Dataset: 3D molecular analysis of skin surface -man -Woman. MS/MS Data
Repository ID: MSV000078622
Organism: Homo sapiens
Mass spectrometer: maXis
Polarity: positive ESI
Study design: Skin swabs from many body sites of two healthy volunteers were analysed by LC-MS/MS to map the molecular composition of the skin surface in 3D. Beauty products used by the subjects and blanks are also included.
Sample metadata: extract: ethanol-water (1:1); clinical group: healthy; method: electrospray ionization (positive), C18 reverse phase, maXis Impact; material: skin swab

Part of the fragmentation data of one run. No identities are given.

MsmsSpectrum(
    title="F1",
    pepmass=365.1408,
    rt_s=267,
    peaks=[(365.138, 999), (347.238, 172), (346.045, 203), (339.189, 162), (332.228, 193), (277.076, 188), (265.129, 213), (235.140, 208), (201.142, 365), (111.080, 208)]
)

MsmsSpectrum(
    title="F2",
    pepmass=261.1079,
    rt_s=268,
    peaks=[(261.112, 999), (245.002, 89), (243.087, 128), (242.984, 130), (241.083, 76), (236.161, 98), (230.074, 133), (222.191, 81), (222.152, 133), (218.066, 74)]
)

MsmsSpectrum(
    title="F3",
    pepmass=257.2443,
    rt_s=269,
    peaks=[(255.123, 899), (255.050, 699), (237.236, 579), (237.113, 699), (223.058, 759), (201.098, 999), (195.176, 779), (175.933, 559), (157.077, 739), (127.828, 619)]
)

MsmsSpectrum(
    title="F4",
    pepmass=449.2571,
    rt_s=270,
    peaks=[(447.243, 454), (433.298, 292), (433.250, 266), (363.210, 260), (350.193, 298), (335.187, 999), (253.150, 324), (251.124, 253), (233.082, 253), (181.891, 363)]
)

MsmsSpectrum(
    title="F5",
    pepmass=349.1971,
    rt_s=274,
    peaks=[(349.196, 999), (347.213, 349), (327.045, 272), (313.088, 293), (293.217, 307), (287.097, 293), (260.845, 342), (235.131, 293), (221.112, 272), (100.917, 314)]
)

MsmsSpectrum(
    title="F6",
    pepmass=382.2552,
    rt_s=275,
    peaks=[(382.252, 999), (328.663, 479), (326.222, 294), (323.174, 395), (323.087, 285), (299.105, 386), (259.128, 302), (208.092, 327), (185.012, 302), (138.899, 327)]
)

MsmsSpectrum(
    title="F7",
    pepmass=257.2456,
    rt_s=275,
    peaks=[(255.271, 413), (255.041, 434), (219.217, 456), (215.052, 467), (197.085, 554), (191.148, 521), (175.978, 478), (165.903, 467), (163.073, 999), (131.981, 576)]
)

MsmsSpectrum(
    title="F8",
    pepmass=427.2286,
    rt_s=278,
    peaks=[(427.224, 999), (425.255, 604), (384.239, 343), (331.165, 418), (319.730, 336), (306.917, 373), (297.177, 358), (279.121, 365), (235.149, 373), (185.123, 485)]
)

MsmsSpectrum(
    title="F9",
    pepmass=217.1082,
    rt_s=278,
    peaks=[(217.105, 999), (215.087, 597), (198.858, 510), (197.026, 271), (195.960, 217), (195.050, 554), (177.004, 445), (125.093, 369)]
)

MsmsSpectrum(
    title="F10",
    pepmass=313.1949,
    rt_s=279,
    peaks=[(296.001, 364), (279.190, 517), (277.119, 341), (258.111, 776), (211.089, 423), (173.827, 188), (162.034, 364), (149.064, 999), (111.079, 482), (105.037, 447)]
)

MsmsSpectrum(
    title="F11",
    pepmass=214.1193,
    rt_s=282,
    peaks=[(214.118, 999), (212.160, 411), (198.173, 160), (182.936, 134), (169.164, 520), (167.141, 336), (164.052, 210), (161.134, 327), (160.997, 285)]
)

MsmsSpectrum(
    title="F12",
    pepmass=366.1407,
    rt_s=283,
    peaks=[(366.141, 999), (347.238, 586), (262.107, 571), (256.084, 904), (252.160, 460), (241.105, 666), (213.182, 618), (211.069, 507), (124.990, 666), (81.085, 698)]
)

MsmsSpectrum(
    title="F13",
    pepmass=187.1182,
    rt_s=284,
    peaks=[(187.117, 999), (164.116, 321), (163.118, 164), (157.101, 298), (151.113, 234), (147.932, 175), (145.101, 240), (134.100, 321), (99.062, 234)]
)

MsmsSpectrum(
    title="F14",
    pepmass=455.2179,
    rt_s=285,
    peaks=[(455.222, 999), (453.277, 315), (360.004, 346), (318.162, 315), (307.123, 346), (286.285, 406), (273.148, 308), (269.133, 323), (231.071, 293), (181.113, 315)]
)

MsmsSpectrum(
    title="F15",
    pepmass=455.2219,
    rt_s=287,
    peaks=[(455.223, 999), (453.275, 270), (399.247, 122), (375.831, 119), (368.169, 149), (363.286, 131), (195.089, 119), (173.083, 134), (123.086, 146), (114.917, 146)]
)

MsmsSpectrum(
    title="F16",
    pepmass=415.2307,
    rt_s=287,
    peaks=[(415.229, 999), (377.249, 206), (353.089, 286), (313.212, 240), (267.057, 306), (240.836, 240), (227.122, 306), (219.143, 313), (207.077, 326), (125.091, 213)]
)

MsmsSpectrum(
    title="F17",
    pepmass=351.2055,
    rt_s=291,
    peaks=[(349.240, 563), (349.214, 381), (349.160, 999), (335.205, 563), (323.220, 563), (305.089, 727), (289.179, 763), (287.185, 436), (237.929, 472), (199.065, 708)]
)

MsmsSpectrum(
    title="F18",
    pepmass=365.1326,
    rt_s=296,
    peaks=[(365.137, 999), (363.248, 133), (363.216, 175), (329.205, 162), (324.226, 143), (254.977, 162), (237.107, 130), (225.081, 140), (149.016, 165), (128.933, 123)]
)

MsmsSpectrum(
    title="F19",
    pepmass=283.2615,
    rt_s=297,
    peaks=[(281.137, 771), (265.005, 642), (263.000, 999), (248.240, 642), (226.145, 828), (183.149, 771), (177.170, 728), (160.004, 642), (151.938, 657), (150.976, 828)]
)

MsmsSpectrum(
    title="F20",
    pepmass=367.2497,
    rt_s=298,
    peaks=[(365.135, 999), (360.072, 343), (357.655, 313), (278.240, 305), (271.027, 420), (263.165, 389), (249.103, 397), (243.096, 603), (213.040, 313), (208.019, 442)]
)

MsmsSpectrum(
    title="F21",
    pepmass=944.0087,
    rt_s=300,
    peaks=[(887.090, 773), (829.001, 810), (825.332, 867), (817.466, 848), (799.791, 999), (755.088, 829), (685.064, 829), (607.212, 773), (371.150, 735), (264.164, 791)]
)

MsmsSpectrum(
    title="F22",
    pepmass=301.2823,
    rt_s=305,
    peaks=[(301.281, 172), (299.183, 999), (297.111, 154), (286.285, 143), (267.936, 204), (240.230, 670), (202.087, 147), (187.064, 147), (142.067, 143), (131.086, 168)]
)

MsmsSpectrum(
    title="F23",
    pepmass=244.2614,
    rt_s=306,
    peaks=[(244.261, 999), (235.107, 442), (229.043, 389), (226.187, 310), (219.095, 398), (205.130, 336), (202.956, 327), (160.878, 300), (146.066, 495), (135.054, 672)]
)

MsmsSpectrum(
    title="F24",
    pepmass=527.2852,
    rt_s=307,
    peaks=[(527.282, 534), (525.259, 476), (503.888, 523), (413.273, 999), (397.313, 523), (357.207, 569), (345.105, 581), (311.105, 476), (250.094, 523), (220.146, 697)]
)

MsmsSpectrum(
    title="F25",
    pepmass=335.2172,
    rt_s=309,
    peaks=[(335.217, 999), (333.157, 172), (325.151, 202), (321.315, 185), (309.986, 185), (299.239, 194), (272.963, 241), (160.846, 168), (140.988, 220), (131.002, 194)]
)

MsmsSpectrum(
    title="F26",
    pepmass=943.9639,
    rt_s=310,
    peaks=[(934.855, 641), (912.799, 848), (871.139, 641), (827.242, 754), (820.906, 848), (812.953, 999), (806.339, 772), (630.327, 716), (476.838, 716), (167.071, 961)]
)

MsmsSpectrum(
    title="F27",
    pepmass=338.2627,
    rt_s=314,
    peaks=[(338.262, 684), (336.190, 518), (309.072, 777), (294.688, 888), (266.771, 426), (214.005, 610), (211.069, 518), (181.124, 906), (158.852, 999), (151.037, 870)]
)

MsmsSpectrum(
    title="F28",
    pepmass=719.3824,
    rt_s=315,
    peaks=[(717.428, 999), (716.351, 745), (684.949, 960), (652.861, 803), (589.351, 725), (551.312, 705), (359.226, 705), (337.110, 784), (303.062, 705), (207.134, 823)]
)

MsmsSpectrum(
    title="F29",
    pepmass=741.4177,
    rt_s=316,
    peaks=[(738.386, 999), (736.900, 761), (725.645, 825), (674.359, 761), (653.055, 936), (652.790, 698), (510.842, 841), (492.892, 825), (398.253, 761), (337.110, 698)]
)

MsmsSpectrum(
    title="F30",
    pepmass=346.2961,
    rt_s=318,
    peaks=[(346.297, 999), (344.185, 243), (295.231, 312), (239.118, 368), (233.106, 361), (227.193, 694), (165.176, 264), (164.083, 270), (163.072, 291), (105.041, 305)]
)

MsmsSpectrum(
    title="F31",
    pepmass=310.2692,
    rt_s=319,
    peaks=[(310.274, 999), (266.972, 434), (255.085, 368), (236.096, 424), (227.830, 368), (182.054, 339), (181.051, 490), (164.034, 358), (153.089, 415), (126.101, 500)]
)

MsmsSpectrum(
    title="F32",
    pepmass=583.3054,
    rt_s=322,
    peaks=[(583.311, 999), (576.296, 406), (545.319, 390), (524.089, 359), (487.928, 406), (440.173, 421), (397.213, 328), (323.227, 304), (267.099, 367), (221.059, 343)]
)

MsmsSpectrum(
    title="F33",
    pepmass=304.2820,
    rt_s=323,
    peaks=[(304.283, 999), (294.882, 142), (286.280, 201), (256.266, 118), (237.055, 113), (229.085, 110), (228.083, 150), (207.040, 113), (205.134, 132), (184.068, 113)]
)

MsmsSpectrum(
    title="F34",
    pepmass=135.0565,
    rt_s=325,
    peaks=[(135.053, 999), (121.089, 69), (82.324, 381)]
)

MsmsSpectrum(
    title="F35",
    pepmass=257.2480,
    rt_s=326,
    peaks=[(241.194, 829), (237.227, 848), (217.020, 848), (191.148, 773), (190.041, 735), (178.984, 660), (167.082, 829), (159.136, 923), (109.096, 923), (103.938, 999)]
)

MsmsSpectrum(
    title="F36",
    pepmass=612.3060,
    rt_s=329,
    peaks=[(569.485, 672), (438.968, 981), (353.946, 981), (346.971, 636), (313.120, 618), (296.166, 745), (275.204, 636), (270.963, 672), (201.115, 927), (154.122, 999)]
)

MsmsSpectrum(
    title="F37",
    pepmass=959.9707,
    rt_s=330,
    peaks=[(959.970, 999), (955.515, 210), (822.289, 284), (800.896, 301), (786.134, 210), (701.732, 290), (435.053, 210), (343.178, 210), (254.949, 301), (245.136, 204)]
)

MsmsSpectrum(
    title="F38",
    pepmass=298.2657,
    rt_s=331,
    peaks=[(280.190, 205), (278.174, 236), (265.100, 268), (258.258, 212), (257.244, 999), (257.150, 346), (255.272, 417), (239.242, 330), (186.953, 378), (125.135, 362)]
)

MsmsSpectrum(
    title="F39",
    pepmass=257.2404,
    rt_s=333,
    peaks=[(255.276, 686), (255.114, 522), (239.134, 835), (232.011, 522), (219.214, 641), (215.213, 999), (191.058, 596), (187.166, 507), (146.064, 537), (78.098, 611)]
)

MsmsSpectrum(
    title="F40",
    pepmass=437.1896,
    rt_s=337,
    peaks=[(437.195, 999), (434.728, 45), (431.324, 42), (387.355, 37), (370.224, 50), (302.941, 37), (274.976, 47), (225.075, 58), (219.252, 38), (153.994, 36)]
)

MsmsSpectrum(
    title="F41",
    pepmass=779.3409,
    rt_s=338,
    peaks=[(509.997, 273), (482.182, 216), (454.159, 211), (438.246, 194), (438.198, 326), (437.201, 999), (436.003, 282), (277.079, 202), (262.887, 229), (252.963, 185)]
)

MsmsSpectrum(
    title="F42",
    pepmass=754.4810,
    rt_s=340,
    peaks=[(481.164, 162), (443.365, 170), (438.210, 426), (437.191, 999), (437.143, 146), (401.075, 178), (351.184, 134), (303.305, 154), (223.067, 178), (131.018, 146)]
)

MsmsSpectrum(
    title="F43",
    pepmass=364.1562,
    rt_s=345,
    peaks=[(362.238, 739), (362.201, 979), (347.175, 639), (310.098, 639), (301.246, 759), (242.067, 659), (205.160, 779), (203.044, 999), (144.101, 719), (125.044, 619)]
)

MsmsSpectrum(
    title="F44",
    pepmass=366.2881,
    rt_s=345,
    peaks=[(349.195, 555), (348.158, 925), (340.205, 518), (280.292, 796), (249.153, 962), (237.113, 999), (181.150, 610), (170.147, 685), (152.039, 666), (136.008, 666)]
)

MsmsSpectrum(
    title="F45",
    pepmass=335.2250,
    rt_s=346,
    peaks=[(335.227, 999), (333.195, 301), (333.157, 204), (316.117, 182), (271.030, 165), (262.900, 227), (256.923, 153), (237.184, 182), (235.959, 199), (189.073, 199)]
)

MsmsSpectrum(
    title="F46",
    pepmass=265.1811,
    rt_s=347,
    peaks=[(263.152, 269), (263.128, 999), (263.010, 175), (239.149, 287), (204.878, 225), (197.113, 162), (151.012, 231), (135.058, 306), (129.154, 200)]
)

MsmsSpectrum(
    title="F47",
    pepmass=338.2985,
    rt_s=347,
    peaks=[(336.216, 783), (321.894, 685), (317.176, 861), (313.903, 881), (312.955, 685), (271.912, 666), (205.129, 627), (205.092, 646), (151.093, 999), (151.032, 881)]
)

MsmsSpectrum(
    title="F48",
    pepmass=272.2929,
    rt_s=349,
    peaks=[(272.294, 999), (270.308, 116), (265.142, 99), (234.207, 99), (229.218, 111), (215.966, 136), (209.946, 108), (188.989, 125), (181.089, 156), (153.875, 102)]
)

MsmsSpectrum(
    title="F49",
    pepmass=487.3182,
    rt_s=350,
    peaks=[(485.290, 655), (334.084, 573), (294.042, 770), (269.140, 754), (265.015, 541), (262.214, 655), (227.128, 606), (197.012, 705), (173.091, 999), (106.043, 721)]
)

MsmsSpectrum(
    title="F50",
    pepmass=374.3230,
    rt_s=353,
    peaks=[(374.326, 999), (372.305, 71), (304.690, 82), (280.930, 71), (275.204, 69), (256.237, 84), (255.233, 616), (211.054, 94), (105.032, 93), (95.086, 82)]
)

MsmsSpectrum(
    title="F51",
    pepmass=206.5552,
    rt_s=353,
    peaks=[(195.189, 240), (195.045, 999), (185.226, 555), (167.986, 685), (160.990, 610), (146.064, 814), (105.903, 111)]
)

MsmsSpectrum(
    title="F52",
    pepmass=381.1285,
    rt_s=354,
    peaks=[(381.133, 999), (331.202, 38), (316.004, 123), (314.735, 142), (247.078, 101), (162.045, 54), (137.139, 54), (74.935, 16)]
)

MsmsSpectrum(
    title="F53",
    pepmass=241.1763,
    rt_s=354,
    peaks=[(241.180, 999), (239.091, 164), (238.080, 272), (209.113, 160), (183.090, 33), (163.075, 211), (130.961, 183), (95.089, 239)]
)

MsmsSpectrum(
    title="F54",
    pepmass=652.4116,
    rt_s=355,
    peaks=[(578.315, 89), (507.681, 91), (338.114, 137), (337.104, 999), (336.851, 98), (336.340, 114), (266.248, 87), (226.966, 96), (149.096, 82), (75.892, 87)]
)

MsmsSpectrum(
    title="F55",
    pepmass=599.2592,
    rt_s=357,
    peaks=[(581.320, 783), (529.317, 949), (517.820, 999), (466.259, 683), (415.228, 699), (336.150, 816), (311.112, 799), (263.026, 733), (255.060, 766), (142.942, 749)]
)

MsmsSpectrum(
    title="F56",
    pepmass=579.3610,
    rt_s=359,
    peaks=[(576.664, 566), (540.301, 544), (524.340, 455), (463.671, 466), (383.389, 400), (326.204, 533), (324.291, 444), (301.186, 999), (245.928, 422), (205.126, 389)]
)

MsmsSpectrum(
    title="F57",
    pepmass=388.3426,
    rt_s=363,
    peaks=[(388.339, 999), (386.329, 228), (365.143, 350), (364.975, 292), (364.147, 251), (304.888, 216), (270.242, 485), (269.245, 538), (221.959, 234), (158.925, 280)]
)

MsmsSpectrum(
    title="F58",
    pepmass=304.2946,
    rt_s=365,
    peaks=[(304.296, 999), (276.894, 500), (269.195, 350), (263.117, 342), (259.090, 350), (241.182, 473), (221.024, 377), (212.230, 386), (211.072, 403), (171.026, 430)]
)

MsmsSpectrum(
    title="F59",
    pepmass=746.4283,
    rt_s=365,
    peaks=[(746.429, 999), (744.902, 380), (744.804, 341), (744.451, 403), (743.929, 325), (531.355, 310), (426.197, 318), (311.214, 434), (263.123, 380), (260.878, 302)]
)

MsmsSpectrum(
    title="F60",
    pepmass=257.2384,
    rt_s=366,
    peaks=[(255.130, 281), (238.196, 479), (237.935, 385), (235.095, 416), (174.979, 291), (167.146, 333), (127.041, 999), (126.997, 427), (121.100, 385), (99.042, 489)]
)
